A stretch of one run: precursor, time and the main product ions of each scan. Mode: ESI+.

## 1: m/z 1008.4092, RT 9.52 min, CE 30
strong (>30%): 766.4001 136.8286 139.8245 442.4821 657.5806 336.3175

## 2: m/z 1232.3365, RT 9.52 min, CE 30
strong (>30%): 645.4888 646.4913 828.5500 769.4830 146.9820
medium (5-30%): 829.5498 770.4730 465.8410 750.3116 308.1866 659.2242

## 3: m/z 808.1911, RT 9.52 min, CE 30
strong (>30%): 184.0734
medium (5-30%): 185.0766

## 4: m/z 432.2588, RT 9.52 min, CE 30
strong (>30%): 228.4314 50.2985 57.5546 129.1226 64.5580 143.7048 82.7013

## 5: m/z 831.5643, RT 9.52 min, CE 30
strong (>30%): 184.0732
medium (5-30%): 146.9821 648.4970 647.4905 772.4801 646.4894
weak (<5%): 693.6535

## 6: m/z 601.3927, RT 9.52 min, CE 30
strong (>30%): 526.5548 114.3870 145.0290 220.4915 75.3107 63.6664

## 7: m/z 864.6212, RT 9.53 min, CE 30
strong (>30%): 184.0732
medium (5-30%): 806.5693

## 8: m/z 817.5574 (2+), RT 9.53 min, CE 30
strong (>30%): 184.0732
medium (5-30%): 645.4858 828.5500 524.3157 769.4738 646.4905 806.5667
weak (<5%): 829.5503 770.4842 504.3413

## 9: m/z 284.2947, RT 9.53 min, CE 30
strong (>30%): 284.2957 85.1890 136.4482 127.1894 96.7122 159.5498 95.7363 59.0371 50.6083 64.5836 139.5576 74.3895

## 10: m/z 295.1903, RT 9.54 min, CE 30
strong (>30%): 160.3503 65.2316 75.9781 113.1951 78.2861 90.6346 138.2195 159.1545

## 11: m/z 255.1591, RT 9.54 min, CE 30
strong (>30%): 53.5469 96.2523 69.5930 211.9667 178.9568 88.8618

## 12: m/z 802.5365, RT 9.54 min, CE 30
strong (>30%): 619.4670 184.0736 146.9819 222.8840 231.9615 385.1074 237.2752 86.0963
medium (5-30%): 357.6663 283.2233

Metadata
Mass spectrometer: Thermo Orbitrap ID-X Tribrid
Run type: pooled QC
Method: positive mode lipidomics, C18
Sample: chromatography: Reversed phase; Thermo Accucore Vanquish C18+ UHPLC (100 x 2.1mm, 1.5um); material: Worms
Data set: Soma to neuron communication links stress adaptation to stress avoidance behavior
